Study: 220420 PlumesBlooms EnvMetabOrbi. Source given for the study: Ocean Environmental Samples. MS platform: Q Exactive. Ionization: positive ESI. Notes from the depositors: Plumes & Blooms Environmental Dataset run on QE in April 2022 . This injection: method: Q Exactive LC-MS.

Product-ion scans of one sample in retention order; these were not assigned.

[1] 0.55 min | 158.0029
strong (>30%): 97.008 106.992 125.003
medium (5-30%): 78.997
weak (<5%): 130.008 158.003

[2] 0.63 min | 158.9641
strong (>30%): 117.991 136.001
medium (5-30%): 80.948 90.977 99.980 141.007 154.012
weak (<5%): 118.035

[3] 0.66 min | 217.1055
strong (>30%): 217.104
weak (<5%): 82.945 126.092 155.071 163.987 168.102 172.112 185.042 193.996 200.108

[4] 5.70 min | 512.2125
strong (>30%): 339.123 353.138 371.149 399.142 413.154 417.154 431.167 441.201 445.147 459.153 459.206 477.169 477.216 495.187

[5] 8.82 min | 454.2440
strong (>30%): 113.024 184.073 269.100 299.164 313.144 327.159 345.170 359.186 373.161 377.155 387.182 405.151 405.195 419.212

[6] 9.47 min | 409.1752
strong (>30%): 409.173
medium (5-30%): 107.085 119.085 157.101 171.116 229.121 257.115 257.155 285.148 299.162 303.158 360.186 374.201 392.217
